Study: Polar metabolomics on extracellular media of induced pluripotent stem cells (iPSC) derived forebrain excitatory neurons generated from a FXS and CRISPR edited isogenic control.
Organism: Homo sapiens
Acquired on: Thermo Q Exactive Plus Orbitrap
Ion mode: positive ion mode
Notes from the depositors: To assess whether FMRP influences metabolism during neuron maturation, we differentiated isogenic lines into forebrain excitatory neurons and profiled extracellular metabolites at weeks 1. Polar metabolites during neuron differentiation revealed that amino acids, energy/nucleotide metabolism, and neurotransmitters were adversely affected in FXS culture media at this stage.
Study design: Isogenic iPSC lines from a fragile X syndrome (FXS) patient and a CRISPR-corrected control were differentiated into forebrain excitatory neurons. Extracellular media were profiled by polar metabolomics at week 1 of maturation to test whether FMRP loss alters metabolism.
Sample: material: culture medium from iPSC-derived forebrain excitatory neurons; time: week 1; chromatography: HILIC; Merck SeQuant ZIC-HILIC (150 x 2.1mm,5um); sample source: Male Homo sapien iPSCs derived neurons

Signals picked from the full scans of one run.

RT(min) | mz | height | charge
0.10 | 73.077 | 1.1e6 | -
0.22 | 104.107 | 7.8e5 | -
0.24 | 90.092 | 1.4e6 | -
0.34 | 136.062 | 1.5e6 | -
0.39 | 73.077 | 1.4e6 | -
0.39 | 112.087 | 1.2e6 | -
0.46 | 104.107 | 9.3e5 | -
0.51 | 107.061 | 6.7e5 | -
0.56 | 136.062 | 1.5e6 | -
0.61 | 97.076 | 1.1e6 | -
0.61 | 95.061 | 7.3e5 | -
0.73 | 90.092 | 1.3e6 | -
0.75 | 72.081 | 5.6e5 | -
0.85 | 97.076 | 1.1e6 | -
0.95 | 95.061 | 7.7e5 | -
1.04 | 130.159 | 1.1e7 | 1
1.04 | 131.162 | 9.7e5 | -
1.12 | 136.062 | 1.6e6 | -
1.12 | 107.061 | 7.0e5 | -
1.36 | 74.097 | 4.3e6 | -
1.36 | 73.077 | 1.7e6 | -
1.36 | 98.072 | 1.6e6 | -
1.36 | 90.092 | 1.4e6 | -
1.36 | 112.087 | 1.2e6 | -
1.36 | 119.090 | 6.8e5 | -
1.36 | 127.087 | 6.6e5 | -
1.36 | 72.081 | 5.9e5 | -
1.36 | 113.071 | 5.0e5 | -
1.41 | 131.118 | 9.9e5 | -
1.43 | 136.062 | 1.4e6 | -
1.43 | 97.076 | 1.2e6 | -
1.43 | 110.072 | 7.8e5 | -
1.55 | 136.062 | 1.4e6 | -
1.55 | 124.087 | 5.1e5 | -
1.63 | 95.061 | 7.6e5 | -
1.68 | 130.123 | 6.8e5 | -
1.70 | 74.097 | 4.2e6 | -
1.70 | 237.196 | 9.9e5 | 1
1.72 | 88.076 | 2.5e6 | -
1.99 | 393.286 | 8.0e6 | 1
1.99 | 376.259 | 5.2e6 | 1
1.99 | 449.348 | 2.0e6 | 1
1.99 | 421.317 | 1.2e6 | 1
2.01 | 505.411 | 6.2e5 | 1
2.01 | 448.328 | 4.9e5 | -
2.01 | 415.211 | 4.6e5 | 1
2.04 | 387.180 | 1.5e6 | 1
2.04 | 404.207 | 5.2e5 | -
2.09 | 98.984 | 2.8e6 | -
2.09 | 470.178 | 2.6e6 | 1
2.11 | 176.995 | 1.7e6 | -
2.11 | 97.029 | 1.7e6 | 1
2.11 | 140.011 | 1.0e6 | -
2.13 | 470.143 | 4.5e8 | 1
2.13 | 136.062 | 2.9e7 | 1
2.13 | 939.279 | 2.1e7 | 1
2.13 | 207.101 | 1.3e6 | -
2.13 | 117.535 | 9.7e5 | -
2.13 | 137.059 | 6.5e5 | -
2.13 | 71.048 | 5.3e5 | -
2.16 | 206.104 | 8.7e7 | 1
2.16 | 265.047 | 2.2e7 | 1
2.16 | 492.125 | 2.3e6 | 1
2.16 | 119.035 | 7.0e5 | -
2.16 | 508.100 | 4.5e5 | -
2.18 | 240.180 | 5.7e5 | -
2.18 | 470.198 | 4.5e5 | -
2.23 | 961.261 | 1.1e6 | 1
2.23 | 408.187 | 4.8e5 | -
2.25 | 123.081 | 6.4e5 | -
2.25 | 279.093 | 5.9e5 | -
2.27 | 290.269 | 8.3e6 | 1
2.35 | 226.180 | 6.6e5 | 1
2.35 | 228.085 | 5.8e5 | -
2.39 | 309.148 | 1.0e7 | 1
2.39 | 343.295 | 6.4e5 | 1
2.39 | 240.123 | 6.3e5 | 1
2.39 | 331.129 | 5.9e5 | 1
2.42 | 708.242 | 1.5e6 | 1
2.44 | 266.161 | 1.1e6 | 1
2.44 | 611.189 | 9.3e5 | 1
2.47 | 168.069 | 2.5e6 | -
2.47 | 275.139 | 7.1e5 | 1
2.47 | 190.051 | 6.4e5 | -
2.47 | 206.025 | 5.6e5 | -
2.49 | 239.139 | 9.9e5 | 1
2.49 | 97.076 | 9.1e5 | -
2.49 | 239.149 | 7.5e5 | -
2.49 | 220.097 | 7.4e5 | 1
2.49 | 104.071 | 6.5e5 | -
2.51 | 130.159 | 1.2e6 | -
2.51 | 95.061 | 8.0e5 | -
2.51 | 110.072 | 6.6e5 | -
2.51 | 130.123 | 6.1e5 | 1
2.51 | 488.154 | 5.1e5 | 1
2.54 | 282.114 | 2.8e6 | 2
2.56 | 112.087 | 1.2e6 | -
2.56 | 131.118 | 9.2e5 | -
2.59 | 88.076 | 2.7e6 | -
2.59 | 90.092 | 1.1e6 | 1
2.59 | 144.982 | 9.1e5 | -
2.59 | 111.092 | 5.3e5 | -
2.59 | 195.123 | 5.1e5 | 1
2.61 | 104.071 | 7.9e5 | -
2.63 | 114.092 | 9.5e6 | 1
2.66 | 400.101 | 6.5e7 | 1
2.66 | 422.083 | 1.5e6 | -
2.68 | 194.085 | 1.2e6 | -
2.68 | 799.196 | 5.1e5 | 1
2.73 | 131.118 | 9.3e5 | -
2.73 | 83.061 | 5.8e5 | -
2.75 | 168.069 | 2.1e6 | -
2.75 | 130.159 | 1.2e6 | -
2.80 | 97.076 | 1.1e6 | -
2.83 | 90.092 | 1.1e6 | -
2.83 | 104.107 | 7.3e5 | 1
2.83 | 113.108 | 5.5e5 | -
2.85 | 338.146 | 6.1e6 | 1
2.85 | 130.159 | 1.1e6 | -
2.87 | 73.077 | 1.6e6 | 1
2.87 | 97.076 | 1.1e6 | -
2.90 | 175.087 | 8.2e5 | 1
2.90 | 83.061 | 5.0e5 | -
3.02 | 224.114 | 3.1e7 | 1
3.02 | 154.072 | 4.2e6 | 1
3.02 | 225.111 | 6.1e5 | -
3.04 | 112.087 | 1.2e6 | -
3.06 | 168.069 | 2.3e6 | 1
3.09 | 90.092 | 1.1e6 | -
3.09 | 130.123 | 6.3e5 | -
3.09 | 86.097 | 5.6e5 | -
3.14 | 123.055 | 4.5e6 | -
3.19 | 111.092 | 4.6e5 | -
3.21 | 74.097 | 4.9e6 | -
3.21 | 97.076 | 1.1e6 | -
3.21 | 130.159 | 1.1e6 | -
3.26 | 355.063 | 1.3e6 | 1
3.30 | 123.055 | 4.3e7 | 1
3.33 | 172.097 | 7.2e5 | 1
3.35 | 112.087 | 1.0e6 | -
3.35 | 104.071 | 6.8e5 | -
3.38 | 113.071 | 4.3e5 | -
3.42 | 167.093 | 2.4e6 | 1
3.42 | 104.071 | 6.0e5 | -
3.45 | 74.097 | 4.9e6 | -
3.45 | 341.128 | 4.0e6 | 1
3.45 | 97.076 | 1.2e6 | -
3.45 | 112.087 | 1.1e6 | 1
3.45 | 90.092 | 1.1e6 | -
3.45 | 130.159 | 1.1e6 | -
3.45 | 104.107 | 6.8e5 | -
3.45 | 72.081 | 6.0e5 | -
3.45 | 113.071 | 5.9e5 | -
3.59 | 178.123 | 2.9e7 | 1
3.59 | 97.076 | 1.3e6 | 1
3.59 | 91.055 | 6.1e5 | -
3.59 | 72.081 | 6.0e5 | -
3.62 | 112.087 | 1.1e6 | -
3.69 | 74.097 | 4.8e6 | -
3.69 | 470.143 | 1.8e6 | -
3.74 | 97.076 | 1.2e6 | -
3.76 | 121.040 | 1.5e6 | 1
3.76 | 130.159 | 1.0e6 | -
3.76 | 139.050 | 8.0e5 | -
3.79 | 104.071 | 6.0e5 | -
3.81 | 111.092 | 6.0e5 | -
3.84 | 170.081 | 6.1e7 | 1
3.84 | 152.071 | 1.0e7 | 1
3.84 | 134.060 | 1.9e6 | 1
3.84 | 97.076 | 1.2e6 | -
3.84 | 124.076 | 4.4e5 | 1
3.88 | 157.170 | 6.0e5 | 1
3.91 | 113.071 | 6.5e5 | 1
3.93 | 226.118 | 1.2e6 | 1
3.96 | 168.066 | 4.6e5 | -
3.98 | 150.055 | 7.3e5 | 1
4.00 | 113.108 | 5.0e5 | -
4.03 | 128.954 | 6.4e5 | -
4.08 | 73.077 | 1.8e6 | -
4.08 | 98.072 | 1.7e6 | -
4.08 | 97.076 | 1.3e6 | -
4.08 | 112.087 | 1.2e6 | -
4.08 | 90.092 | 1.1e6 | -
4.08 | 110.072 | 9.9e5 | -
4.08 | 232.154 | 7.9e5 | 1
4.08 | 150.113 | 7.7e5 | -
4.08 | 124.087 | 6.4e5 | -
4.08 | 127.087 | 6.4e5 | -
4.08 | 111.092 | 5.6e5 | -
4.15 | 470.143 | 6.8e6 | -
4.15 | 136.062 | 5.9e6 | -
4.15 | 400.101 | 2.0e6 | -
4.15 | 123.055 | 1.4e6 | 1
4.15 | 130.159 | 1.3e6 | -
4.15 | 224.114 | 1.2e6 | -
4.29 | 186.112 | 1.7e6 | 1
4.29 | 90.092 | 1.0e6 | -
4.29 | 83.061 | 6.5e5 | -
4.34 | 268.104 | 7.4e5 | 1
4.34 | 128.071 | 5.3e5 | 1
4.37 | 222.116 | 4.5e6 | 1
4.39 | 244.098 | 6.1e5 | 1
4.46 | 97.076 | 1.3e6 | -
4.46 | 90.092 | 1.2e6 | -
4.46 | 402.126 | 1.0e6 | 1
4.46 | 136.087 | 4.5e5 | -
4.49 | 116.071 | 1.2e6 | -
4.51 | 200.092 | 5.4e6 | 1
4.54 | 305.124 | 4.5e5 | 1
4.58 | 220.118 | 5.3e6 | 1
4.58 | 95.061 | 7.1e5 | -
4.61 | 127.087 | 6.3e5 | -
4.61 | 202.107 | 5.3e5 | -
4.71 | 111.056 | 6.0e5 | -
4.73 | 74.097 | 5.7e6 | -
4.73 | 88.076 | 3.6e6 | -
4.73 | 131.118 | 1.0e6 | -
4.73 | 144.982 | 9.0e5 | -
4.73 | 470.143 | 7.3e5 | -
4.73 | 400.101 | 6.6e5 | -
4.73 | 100.112 | 5.5e5 | -
4.75 | 72.081 | 6.1e5 | -
4.75 | 242.100 | 6.0e5 | -
4.78 | 168.069 | 2.4e6 | -
4.78 | 112.087 | 1.3e6 | -
4.78 | 97.076 | 1.3e6 | -
4.78 | 95.061 | 8.6e5 | 1
4.78 | 114.066 | 8.4e5 | -
4.78 | 245.095 | 6.5e5 | -
4.78 | 140.082 | 6.1e5 | -
4.78 | 115.087 | 5.8e5 | -
4.78 | 111.092 | 5.4e5 | -
4.80 | 194.118 | 1.2e6 | -
4.83 | 88.076 | 2.5e6 | -
4.87 | 166.078 | 1.4e6 | -
4.90 | 120.081 | 3.4e8 | -
4.90 | 103.055 | 2.5e7 | -
4.90 | 118.065 | 1.0e7 | -
4.92 | 144.081 | 6.6e6 | 1
4.92 | 350.121 | 7.8e5 | -
4.92 | 166.098 | 4.4e5 | -
4.95 | 149.060 | 5.5e6 | 1
4.95 | 91.055 | 2.8e6 | 1
4.95 | 126.101 | 2.2e6 | -
4.95 | 210.050 | 2.1e6 | 1
4.95 | 188.068 | 8.3e5 | -
4.95 | 140.068 | 8.2e5 | -
4.95 | 148.076 | 5.2e5 | -
4.97 | 120.081 | 4.1e8 | 1
4.97 | 166.086 | 3.9e8 | 1
4.97 | 121.084 | 3.7e7 | 1
4.97 | 103.055 | 3.1e7 | 1
4.97 | 118.065 | 1.2e7 | 1
4.97 | 144.081 | 6.8e6 | 1
4.97 | 131.049 | 4.2e6 | 1
4.97 | 190.086 | 3.7e6 | 1
4.97 | 107.049 | 2.9e6 | 1
4.97 | 172.106 | 2.4e6 | -
4.97 | 167.083 | 1.7e6 | 1
4.97 | 328.139 | 9.5e5 | 1
4.97 | 207.113 | 9.3e5 | -
4.97 | 119.073 | 7.9e5 | -
4.97 | 93.070 | 7.2e5 | -
4.97 | 105.070 | 6.0e5 | -
4.97 | 409.066 | 5.4e5 | -
4.97 | 387.085 | 4.9e5 | 1
4.97 | 77.039 | 4.3e5 | -
4.99 | 102.047 | 7.3e5 | -
4.99 | 418.112 | 5.9e5 | -
5.02 | 166.080 | 2.3e6 | -
5.02 | 156.042 | 8.3e5 | -
5.02 | 268.133 | 7.7e5 | 1
5.06 | 121.078 | 1.1e6 | 1
5.11 | 137.046 | 1.1e6 | -
5.11 | 294.154 | 5.8e5 | -
5.14 | 212.095 | 2.2e7 | 1
5.14 | 234.077 | 5.5e6 | 1
5.14 | 250.051 | 2.0e6 | -
5.14 | 139.098 | 4.4e5 | -
5.16 | 88.076 | 3.2e6 | -
5.16 | 330.059 | 2.1e6 | 1
5.16 | 144.066 | 6.0e5 | -
5.18 | 116.071 | 1.2e6 | -
5.21 | 168.069 | 2.2e6 | -
5.21 | 445.164 | 4.7e5 | -
5.23 | 159.028 | 1.3e6 | 1
5.26 | 74.097 | 4.6e6 | -
5.26 | 137.046 | 4.2e6 | 1
5.26 | 112.051 | 6.7e5 | -
5.28 | 136.062 | 3.5e6 | -
5.28 | 97.076 | 8.6e5 | 1
5.28 | 72.081 | 7.7e5 | 1
5.30 | 86.097 | 4.1e6 | -
5.30 | 276.196 | 1.1e6 | -
5.30 | 90.092 | 1.0e6 | -
5.35 | 124.087 | 7.9e5 | -
5.38 | 113.108 | 5.5e5 | -
5.40 | 104.071 | 1.1e6 | -
5.42 | 171.113 | 3.8e6 | -
5.45 | 139.119 | 1.4e6 | -
5.45 | 95.061 | 8.2e5 | -
5.45 | 190.107 | 6.1e5 | 1
5.45 | 144.102 | 4.4e5 | -
5.47 | 214.091 | 9.2e5 | -
5.47 | 92.111 | 6.1e5 | -
5.47 | 283.070 | 5.3e5 | -
5.50 | 136.062 | 2.7e6 | -
5.50 | 194.085 | 1.3e6 | -
5.52 | 86.097 | 2.4e7 | -
5.52 | 95.061 | 8.9e5 | -
5.52 | 110.072 | 6.0e5 | -
5.52 | 130.123 | 5.2e5 | 1
5.54 | 118.086 | 1.9e7 | -
5.54 | 124.087 | 2.2e6 | 1
5.54 | 224.128 | 2.0e6 | -
5.54 | 112.087 | 1.2e6 | -
5.54 | 168.077 | 1.1e6 | -
5.54 | 500.190 | 7.3e5 | -
5.54 | 975.383 | 6.1e5 | -
5.57 | 88.076 | 2.8e6 | -
5.57 | 450.193 | 1.6e6 | 1
5.57 | 533.124 | 8.5e5 | -
5.57 | 534.123 | 5.5e5 | -
5.59 | 198.087 | 3.3e6 | 1
5.61 | 284.163 | 1.0e6 | -
5.64 | 239.079 | 8.3e5 | -
5.66 | 204.123 | 8.4e5 | -
5.66 | 132.096 | 6.7e5 | -
5.69 | 477.204 | 1.0e8 | 1
5.69 | 239.072 | 1.4e6 | -
5.69 | 242.113 | 7.7e5 | -
5.69 | 152.037 | 5.5e5 | -
5.71 | 240.104 | 4.9e6 | -
5.71 | 715.303 | 4.2e6 | 1
5.71 | 953.401 | 9.7e5 | 1
5.73 | 239.106 | 9.4e8 | 1
5.73 | 86.097 | 1.2e8 | 1
5.73 | 99.091 | 9.0e5 | -
5.73 | 477.233 | 4.6e5 | -
5.76 | 86.097 | 1.6e8 | 1
5.76 | 370.200 | 1.6e7 | 1
5.76 | 132.096 | 1.3e6 | -
5.76 | 221.095 | 4.6e5 | -
5.78 | 239.126 | 1.1e6 | -
5.78 | 92.111 | 7.0e5 | -
5.80 | 132.102 | 2.4e8 | 1
5.80 | 173.128 | 8.2e5 | -
5.80 | 87.094 | 7.2e5 | -
5.80 | 99.091 | 5.9e5 | -
5.80 | 79.042 | 4.8e5 | -
5.83 | 86.097 | 1.7e8 | 1
5.83 | 133.032 | 3.6e6 | -
5.83 | 133.099 | 1.0e6 | -
5.83 | 80.050 | 8.8e5 | -
5.87 | 87.100 | 9.2e6 | 1
5.90 | 132.108 | 1.0e6 | -
5.90 | 388.157 | 8.3e5 | -
5.90 | 133.108 | 4.3e5 | -
5.92 | 104.053 | 2.9e6 | -
5.92 | 297.159 | 5.6e5 | -
5.92 | 87.027 | 4.3e5 | -
5.94 | 737.285 | 2.7e6 | 1
5.94 | 280.139 | 4.7e5 | -
5.97 | 150.058 | 2.8e7 | 1
5.97 | 133.032 | 1.0e7 | 1
5.97 | 443.195 | 6.0e6 | 1
5.97 | 499.187 | 4.4e6 | 1
5.97 | 159.092 | 1.6e6 | 1
5.97 | 156.072 | 1.4e6 | -
5.97 | 138.049 | 5.9e5 | -
5.97 | 86.100 | 5.4e5 | -
5.97 | 170.060 | 5.2e5 | -
5.97 | 753.250 | 4.5e5 | -
5.99 | 277.062 | 2.5e6 | 1
5.99 | 130.159 | 1.8e6 | -
5.99 | 132.081 | 1.2e6 | -
5.99 | 102.055 | 6.0e5 | -
5.99 | 759.267 | 4.4e5 | -
6.02 | 188.071 | 6.1e7 | 1
6.02 | 205.097 | 3.6e7 | 1
6.02 | 261.088 | 1.2e7 | 1
6.02 | 146.060 | 3.0e6 | 1
6.02 | 118.065 | 1.5e6 | 1
6.02 | 144.081 | 1.3e6 | 1
6.02 | 521.169 | 4.4e5 | 1
6.04 | 120.081 | 1.2e6 | -
6.06 | 283.070 | 8.3e5 | 1
6.06 | 472.176 | 5.6e5 | -
6.06 | 227.079 | 5.0e5 | -
6.09 | 130.159 | 2.3e6 | 1
6.09 | 168.069 | 1.4e6 | -
6.09 | 276.196 | 9.5e5 | -
6.09 | 115.087 | 5.6e5 | -
6.09 | 125.071 | 5.5e5 | -
6.11 | 249.061 | 4.6e5 | 1
6.16 | 139.050 | 1.9e6 | 1
6.16 | 144.066 | 5.3e5 | -
6.18 | 90.092 | 7.9e5 | -
6.26 | 97.076 | 5.3e5 | 1
6.28 | 90.092 | 8.9e5 | 1
